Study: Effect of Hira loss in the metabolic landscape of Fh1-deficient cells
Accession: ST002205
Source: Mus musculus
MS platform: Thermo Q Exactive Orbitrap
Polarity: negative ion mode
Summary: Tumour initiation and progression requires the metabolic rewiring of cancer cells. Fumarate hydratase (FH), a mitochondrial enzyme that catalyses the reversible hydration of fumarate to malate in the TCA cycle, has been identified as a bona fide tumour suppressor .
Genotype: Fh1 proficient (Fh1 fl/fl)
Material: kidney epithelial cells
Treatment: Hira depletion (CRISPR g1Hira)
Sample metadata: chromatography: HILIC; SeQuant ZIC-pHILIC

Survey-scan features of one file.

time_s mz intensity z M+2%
498 139.007 3.5e6 - -
498 119.035 2.2e6 - -
499 170.997 2.9e6 - -
500 369.122 2.1e6 - -
500 245.115 1.5e6 1 -
501 129.033 1.9e6 - -
503 245.044 1.8e7 1 2
503 96.970 2.1e6 - -
504 166.055 1.4e7 - -
504 101.024 2.1e6 - -
508 143.035 1.8e6 1 -
510 113.025 3.5e6 - -
510 157.124 2.0e6 - -
510 283.030 1.6e6 1 -
511 179.056 8.6e6 1 -
511 89.024 7.2e6 - -
511 119.035 2.7e6 - -
511 359.121 2.7e6 - -
511 101.061 2.1e6 - -
511 71.014 1.9e6 1 -
511 349.163 1.8e6 1 -
511 361.008 1.6e6 1 6
512 94.981 3.1e6 - -
513 96.970 3.5e6 - -
514 191.068 1.6e6 1 -
516 101.024 2.3e6 - -
518 101.061 1.9e6 - -
519 215.033 9.6e7 1 35
519 89.024 6.8e6 - -
519 246.058 1.4e6 - -
520 139.007 4.6e6 - -
520 94.981 3.1e6 - -
521 118.051 1.1e8 1 1
521 298.115 8.5e7 1 2
521 306.101 6.4e6 1 -
521 119.054 5.1e6 1 -
521 170.997 3.3e6 - -
521 329.140 1.5e6 - -
522 72.009 2.0e6 - -
524 367.106 5.4e7 1 3
524 366.110 1.4e7 - -
524 139.007 4.8e6 - -
524 242.052 2.4e6 - -
524 71.014 2.0e6 - -
524 305.105 1.8e6 - -
526 547.170 6.7e6 1 6
526 140.072 2.9e6 - -
526 383.101 2.8e6 1 2
526 131.046 2.3e6 1 -
526 311.110 1.6e6 1 -
527 195.051 1.7e7 1 2
528 161.046 4.2e6 - -
528 546.174 1.9e6 - -
529 166.055 1.3e7 - -
529 71.014 2.0e6 - -
530 94.981 2.7e6 - -
530 101.024 2.7e6 1 -
531 113.025 3.8e6 - -
533 139.007 4.2e6 - -
537 126.003 9.2e6 1 -
537 101.061 2.0e6 1 -
538 304.072 1.0e7 1 5
541 124.008 2.4e8 1 4
541 88.040 1.2e7 - -
541 130.051 2.4e6 1 -
542 249.023 7.5e6 1 9
542 335.096 2.1e6 - -
542 125.007 1.9e6 - -
543 94.981 3.1e6 - -
544 101.025 1.7e6 - -
545 381.111 3.3e6 1 -
545 154.062 1.7e6 - -
546 88.040 2.7e7 1 1
546 130.062 4.2e6 1 -
546 305.046 2.0e6 1 -
547 184.062 1.3e6 1 -
549 101.061 2.1e6 - -
550 387.166 1.7e6 1 -
550 299.102 1.5e6 - -
552 171.007 2.4e7 1 1
552 256.096 3.5e6 1 2
553 318.097 2.9e7 1 2
553 197.022 3.2e6 1 -
553 334.126 1.6e6 1 -
554 217.030 3.0e6 - -
554 115.077 2.5e6 - -
554 292.073 1.7e6 - -
554 242.080 1.4e6 - -
557 154.062 3.9e7 1 1
560 161.057 1.5e6 1 -
561 108.013 1.7e6 - -
565 101.061 2.0e6 - -
566 94.981 4.4e6 - -
566 108.013 2.3e6 1 4
566 91.022 1.8e6 - -
567 281.978 2.2e6 - -
568 215.033 3.6e6 - -
568 96.970 1.6e6 - -
569 288.121 1.8e6 1 -
572 166.055 1.4e7 - -
572 172.958 1.5e6 - -
575 231.099 2.2e6 1 -
578 319.028 3.5e6 1 -
580 157.124 2.0e6 - -
581 128.036 9.3e6 - -
583 313.114 4.8e6 - -
583 96.970 1.3e6 - -
585 125.036 2.5e6 1 -
585 167.044 1.9e6 1 -
586 145.062 5.0e8 1 1
586 146.065 2.8e7 1 1
586 127.052 2.3e7 1 -
586 128.036 1.2e7 1 -
587 291.132 6.2e6 1 1
587 356.151 5.1e6 1 2
593 154.062 1.2e7 - -
594 131.046 9.0e6 1 -
596 166.055 1.2e7 - -
596 101.061 2.1e6 - -
599 215.033 2.3e6 - -
599 124.008 1.8e6 - -
601 147.030 1.7e6 - -
601 157.124 1.7e6 - -
603 101.061 1.9e6 - -
605 104.035 6.1e6 - -
606 139.007 5.2e6 - -
606 118.051 1.8e6 1 5
606 172.958 1.6e6 - -
608 140.072 3.5e6 1 -
608 249.056 3.4e6 1 5
608 147.030 2.2e6 1 -
609 157.051 1.7e6 - -
610 104.035 5.7e7 1 1
610 139.007 5.4e6 1 4
610 170.997 5.4e6 1 -
610 74.025 4.7e6 1 -
610 173.046 1.3e6 - -
611 278.001 5.6e6 - -
611 101.061 2.0e6 - -
613 104.035 5.7e7 - -
613 102.056 1.7e6 - -
618 102.056 2.2e6 - -
619 91.022 1.8e6 - -
624 214.049 6.5e6 1 2
624 143.108 1.8e6 1 -
625 613.162 2.5e6 1 9
625 152.535 2.1e6 - -
625 171.139 1.6e6 - -
626 306.077 1.6e8 1 4
626 145.062 5.8e6 1 -
626 76.520 1.3e6 - -
626 272.090 1.3e6 1 -
627 102.056 8.8e6 1 -
627 662.104 2.4e6 1 -
629 146.046 3.0e8 1 1
629 128.036 2.3e7 1 1
629 147.049 1.7e7 1 1
636 188.057 3.9e6 1 -
638 231.063 2.5e7 1 1
638 166.055 8.4e6 - -
638 94.981 5.0e6 - -
639 247.094 2.9e6 1 -
641 302.100 3.9e6 1 2
641 170.997 2.2e6 1 6
642 261.073 2.9e7 1 1
642 101.061 1.8e6 - -
643 304.116 1.3e6 1 -
644 115.004 1.5e6 1 -
646 133.034 4.8e6 - -
648 88.040 3.2e6 1 -
648 115.004 2.1e6 1 -
649 132.030 1.4e8 1 1
651 273.039 2.5e6 1 -
654 96.970 1.8e7 - -
654 122.985 2.0e6 1 -
655 78.959 2.3e6 - -
656 244.060 2.0e7 - -
656 182.059 1.3e7 1 -
656 152.012 1.6e6 - -
657 96.970 1.8e7 - -
657 174.041 2.2e6 1 -
657 122.985 2.1e6 1 -
658 225.065 2.5e6 1 -
658 168.043 1.8e6 - -
659 245.063 1.4e6 1 -
661 115.077 2.3e6 - -
661 157.124 1.9e6 - -
661 91.022 1.8e6 - -
668 78.959 1.4e6 - -
670 112.041 3.0e6 1 -
670 190.018 1.8e6 - -
671 146.046 6.9e6 1 -
671 101.061 1.9e6 - -
672 179.056 3.6e7 1 1
672 215.033 1.8e6 1 35
672 359.120 1.7e6 1 -
673 367.106 1.0e7 1 3
673 366.110 2.7e6 - -
673 283.030 1.3e6 - -
673 145.062 1.3e6 - -
